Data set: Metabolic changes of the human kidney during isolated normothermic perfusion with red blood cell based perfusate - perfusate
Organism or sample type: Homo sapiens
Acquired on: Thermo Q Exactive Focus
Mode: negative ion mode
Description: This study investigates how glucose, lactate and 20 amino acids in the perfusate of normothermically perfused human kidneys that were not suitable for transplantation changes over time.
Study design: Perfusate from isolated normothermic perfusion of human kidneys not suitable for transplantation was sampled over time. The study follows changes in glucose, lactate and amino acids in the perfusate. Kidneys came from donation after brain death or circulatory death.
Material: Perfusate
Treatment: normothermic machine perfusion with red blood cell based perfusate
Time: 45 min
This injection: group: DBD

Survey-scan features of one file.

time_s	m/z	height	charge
115	368.081	3.6e4	-
116	131.944	2.4e5	-
116	113.926	1.2e5	-
116	128.950	1.2e5	-
116	249.099	5.3e4	-
116	232.979	4.7e4	-
116	89.015	4.4e4	-
116	116.972	2.3e5	-
116	183.097	6.2e4	-
116	133.923	4.8e4	-
116	76.970	4.2e4	-
116	210.931	4.1e4	-
116	100.933	2.6e5	-
116	124.984	1.2e5	-
116	118.969	8.4e4	-
116	157.006	6.1e4	-
116	95.980	5.3e4	-
116	223.020	5.2e4	-
116	252.061	5.1e4	-
116	194.049	3.5e4	-
116	232.009	3.4e4	-
117	257.096	1.4e5	-
117	151.043	1.2e5	-
117	173.957	4.3e4	-
117	156.998	1.6e5	-
117	205.160	1.9e5	-
117	217.034	1.2e5	-
117	156.005	1.2e5	-
117	239.129	9.4e4	-
117	239.095	7.2e4	-
117	273.080	4.5e4	-
118	264.033	2.8e5	1
118	156.001	2.4e5	-
118	241.106	1.3e5	-
118	120.035	1.2e5	-
118	180.033	6.1e4	-
118	136.991	4.2e4	-
118	96.977	4.1e4	-
118	116.894	3.9e4	-
118	192.033	3.7e4	-
118	168.999	3.5e4	-
118	279.960	3.4e4	-
118	255.090	2.1e5	-
118	236.096	1.1e5	-
118	337.311	7.4e4	-
118	265.148	2.6e5	1
118	282.044	2.3e5	1
118	309.279	2.2e5	1
118	217.061	1.9e5	-
118	193.087	8.9e4	-
118	422.117	6.9e4	-
118	207.012	6.5e4	-
118	219.058	5.6e4	-
118	185.049	5.0e4	-
118	160.046	4.7e4	-
118	250.111	3.6e4	-
118	231.921	3.5e4	-
119	268.028	3.0e5	1
119	201.067	2.3e5	1
119	297.152	1.8e5	-
119	305.248	1.8e5	-
119	363.251	1.7e5	1
119	365.267	1.6e5	-
119	367.358	1.6e5	1
119	222.080	1.5e5	-
119	158.049	1.4e5	-
119	307.264	1.3e5	1
119	97.965	8.5e4	-
119	309.174	8.5e4	-
119	295.264	8.1e4	-
119	339.326	7.5e4	-
119	395.389	7.1e4	-
119	446.188	6.7e4	-
119	224.077	6.6e4	-
119	381.373	6.5e4	-
119	286.039	4.6e4	-
119	311.295	3.2e5	1
119	327.232	3.0e5	1
119	343.265	2.6e5	1
119	110.976	1.9e5	-
119	213.964	1.7e5	-
119	339.208	1.2e5	-
119	341.222	1.1e5	-
119	563.504	9.2e4	-
119	326.048	8.3e4	-
119	301.217	7.9e4	-
119	342.269	7.6e4	-
119	361.235	7.0e4	-
119	341.249	6.7e4	-
119	329.248	6.4e4	-
119	210.842	6.3e4	-
119	239.997	6.1e4	-
119	399.220	5.8e4	-
119	363.209	5.6e4	-
119	331.264	4.6e4	-
119	375.220	3.2e5	1
119	315.209	3.1e5	1
119	339.199	2.6e5	1
119	343.284	2.5e5	-
119	121.944	2.1e5	-
119	192.990	1.8e5	-
119	349.204	1.6e5	-
119	537.488	1.5e5	-
119	341.269	1.5e5	-
119	404.014	1.2e5	-
119	344.285	1.2e5	-
119	297.279	1.2e5	-
119	565.520	1.0e5	-
119	365.236	9.1e4	-
119	329.269	8.3e4	-
119	194.987	7.1e4	-
119	570.350	7.1e4	-
119	197.060	6.3e4	-
119	99.926	6.3e4	-
119	249.094	6.3e4	-
119	199.064	6.0e4	-
119	137.024	6.0e4	-
119	353.342	5.6e4	-
119	142.982	5.3e4	-
119	434.892	5.2e4	-
119	270.088	5.1e4	-
119	258.920	4.9e4	-
119	254.997	4.9e4	-
119	353.200	4.5e4	-
119	568.334	4.4e4	-
119	116.043	4.2e4	-
119	295.107	3.6e4	-
120	337.235	2.9e5	1
120	313.191	2.5e5	-
120	511.473	2.2e5	-
120	301.238	1.9e5	-
120	539.504	1.8e5	-
120	225.007	1.8e5	-
120	329.922	1.1e5	-
120	542.318	1.0e5	-
120	289.193	9.4e4	-
120	124.991	9.3e4	-
120	215.082	8.9e4	-
120	378.312	8.4e4	-
120	225.069	7.5e4	-
120	94.990	7.1e4	-
120	315.041	6.2e4	-
120	256.994	6.1e4	-
120	337.204	5.8e4	-
120	270.798	5.1e4	-
120	179.082	4.9e4	-
120	233.918	4.8e4	-
120	199.035	4.1e4	-
120	146.996	3.6e4	-
120	132.954	3.2e5	-
120	278.995	2.3e5	-
120	327.253	1.8e5	-
120	239.201	1.7e5	-
120	122.976	1.6e5	-
120	510.611	1.4e5	-
120	349.352	1.4e5	-
120	187.097	1.1e5	-
120	323.189	9.1e4	-
120	336.374	8.9e4	-
120	215.032	8.8e4	-
120	280.991	8.6e4	-
120	152.002	8.5e4	-
120	312.329	7.2e4	-
120	176.884	5.6e4	-
120	131.957	4.5e4	-
120	112.023	4.3e4	-
120	133.992	4.0e4	-
120	181.000	4.0e4	-
120	225.186	2.7e5	-
120	380.013	2.7e5	-
120	290.347	2.5e5	-
120	213.186	2.2e5	-
120	382.010	1.8e5	-
120	313.386	1.5e5	-
120	272.063	1.0e5	-
120	251.352	9.4e4	-
120	292.344	8.5e4	-
120	214.047	7.8e4	-
120	287.222	6.5e4	-
120	243.992	6.5e4	-
120	248.080	6.4e4	-
120	300.376	6.4e4	-
120	263.023	6.3e4	-
120	313.238	6.0e4	-
120	110.899	6.0e4	-
120	173.082	6.0e4	-
120	238.343	5.7e4	-
120	289.341	5.6e4	-
120	251.201	5.4e4	-
120	357.937	4.6e4	-
120	258.991	4.2e4	-
120	437.972	4.1e4	-
120	103.004	3.8e4	-
121	152.883	1.9e5	-
121	150.886	1.9e5	-
121	96.922	1.7e5	-
121	172.142	1.5e5	-
121	174.887	1.4e5	-
121	131.010	5.1e4	-
121	108.902	9.7e4	-
121	241.012	9.4e4	-
121	145.050	8.1e4	-
121	154.881	7.4e4	-
121	183.139	5.5e4	-
121	157.976	4.6e4	-
121	197.038	4.5e4	-
122	304.143	2.3e5	1
122	185.154	1.6e5	-
122	331.161	1.3e5	-
122	196.910	1.2e5	-
122	165.894	1.1e5	-
122	163.896	9.5e4	-
122	403.154	8.6e4	-
122	217.144	7.6e4	-
122	439.969	5.6e4	-
122	197.154	5.6e4	-
122	95.025	4.6e4	-
122	432.151	3.5e4	-
122	297.243	1.7e5	-
122	180.842	9.4e4	-
122	178.844	8.8e4	-
122	141.923	5.0e4	-
122	134.936	4.5e4	-
122	319.152	4.3e4	-
122	333.131	3.8e4	-
123	299.259	6.9e4	-
123	269.212	6.7e4	-
123	155.866	6.4e4	-
123	249.113	6.4e4	-
123	169.123	1.6e5	-
123	153.868	8.5e4	-
123	135.093	6.1e4	-
123	137.072	5.4e4	-
123	191.107	4.1e4	-
123	85.029	3.5e4	-
123	181.061	3.4e4	-
123	356.171	1.7e5	1
123	271.228	1.1e5	-
123	236.105	9.7e4	-
123	220.146	4.3e4	-
123	373.102	3.5e4	-
124	187.051	2.0e5	-
124	193.108	1.5e5	-
124	221.154	7.8e4	-
124	167.108	4.8e4	-
124	242.089	3.4e4	-
124	149.108	2.5e5	-
124	138.890	1.1e5	-
124	208.845	5.2e4	-
124	164.035	5.0e4	-
124	208.061	5.0e4	-
124	164.091	4.7e4	-
124	235.120	4.7e4	-
124	239.095	4.3e4	-
124	192.078	4.0e4	-
124	140.919	3.5e4	-
124	225.111	1.2e5	-
124	155.108	5.3e4	-
124	596.497	4.8e4	-
124	212.839	4.1e4	-
124	115.004	3.7e4	-
124	199.134	3.7e4	-
124	185.045	3.4e4	-
125	169.834	9.8e4	-
125	243.196	7.3e4	-
125	171.831	5.4e4	-
125	178.815	5.2e4	-
125	125.900	4.0e4	-
125	208.790	3.7e4	-
125	167.837	6.6e4	-
125	228.963	3.6e4	-
126	178.051	1.0e5	-
126	595.494	9.0e4	-
126	241.181	6.2e4	-
126	129.019	4.8e4	-
126	389.044	4.1e4	-
126	539.430	3.9e4	-
126	247.072	1.7e5	-
126	221.082	9.5e4	-
126	250.018	7.7e4	-
126	213.149	6.5e4	-
126	127.001	5.8e4	-
126	127.076	3.4e4	-
126	136.877	7.9e4	-
126	244.138	7.7e4	-
126	130.095	6.3e4	-
126	447.134	3.6e4	-
127	593.478	6.7e4	-
127	140.872	4.8e4	-
127	138.875	8.5e4	-
127	101.061	3.0e5	-
127	183.102	3.5e4	-
128	217.098	1.2e5	-
128	159.157	6.5e4	-
128	215.165	4.1e4	-
128	236.799	4.0e4	-
128	125.900	4.3e4	-
129	230.801	3.6e4	-
129	228.981	1.1e5	-
129	192.911	1.1e5	-
129	201.113	7.1e4	-
129	159.048	6.8e4	-
130	259.028	5.4e4	-
130	239.092	1.2e5	-
130	268.801	5.1e4	-
130	196.903	8.8e4	-
130	159.076	6.4e4	-
130	234.803	3.4e4	-
132	316.890	9.8e4	-
132	201.983	3.5e4	-
132	328.133	9.8e4	1
133	255.055	1.6e5	-
133	125.900	4.1e4	-
134	300.049	8.9e4	-
134	248.080	3.5e4	-
134	185.118	1.4e5	-
134	267.044	5.4e4	-
135	113.097	2.0e5	1
135	162.933	3.4e4	-
136	173.118	5.5e4	-
138	168.999	4.9e4	-
138	301.041	4.0e4	-
139	158.090	5.8e4	-
140	296.199	3.6e4	-
140	389.093	6.5e4	-
141	205.062	2.3e5	1
141	738.505	4.2e4	-
141	351.119	3.7e4	-
142	387.096	2.0e5	-
142	204.942	3.8e4	-
143	388.099	4.2e4	-
144	136.863	1.5e5	-
145	748.525	3.6e4	-
146	161.072	8.4e4	-
147	159.049	6.7e4	-
149	171.004	6.0e4	-
151	751.544	3.6e4	-
152	159.157	6.0e4	-
154	242.176	1.9e5	-
155	173.072	1.2e5	-
155	159.049	7.4e4	-
155	302.066	4.0e4	-
155	750.541	7.6e4	-
157	355.166	8.0e4	-
157	159.050	5.2e4	-
157	177.128	4.4e4	-
158	197.076	3.1e5	-
158	171.004	7.2e4	-
158	766.536	3.6e4	-
159	245.056	2.2e5	-
159	293.054	8.5e4	-
159	161.107	1.6e5	-
159	278.153	6.9e4	-
159	159.048	7.8e4	-
160	128.017	4.1e4	-
160	159.156	7.7e4	-
161	145.087	4.9e4	-
161	161.109	9.0e4	-
161	249.063	4.3e4	-
161	89.015	3.7e4	-
162	246.060	3.9e4	-
164	89.015	4.3e4	-
165	88.012	7.0e4	-
166	241.052	1.5e5	-
167	159.157	4.5e4	-
168	176.859	5.8e4	-
168	147.045	4.2e4	-
169	124.991	1.9e5	-
169	792.527	4.9e4	-
169	236.096	3.5e4	-
169	516.156	1.5e5	-
169	89.015	5.1e4	-
169	716.521	4.3e4	-
169	178.859	7.8e4	-
169	233.039	5.2e4	-
169	182.856	4.4e4	-
169	201.026	3.6e4	-
169	252.070	3.4e4	-
170	517.159	4.3e4	-
171	177.860	8.5e4	-
171	216.961	7.5e4	-
171	355.042	3.5e4	-
171	180.859	1.2e5	-
171	174.861	7.5e4	-
173	151.061	1.7e5	-
173	221.057	3.6e4	-
173	306.057	6.5e4	-
174	134.989	4.0e4	-
175	182.861	5.3e4	-
175	257.939	1.5e5	-
175	553.135	4.4e4	-
175	229.994	3.8e4	-
176	161.108	5.9e4	-
176	232.987	4.6e4	-
177	152.002	5.8e4	-
177	239.021	3.6e4	-
178	230.990	1.1e5	-
178	319.140	4.0e4	-
179	282.039	7.2e4	-
180	150.075	6.1e4	-
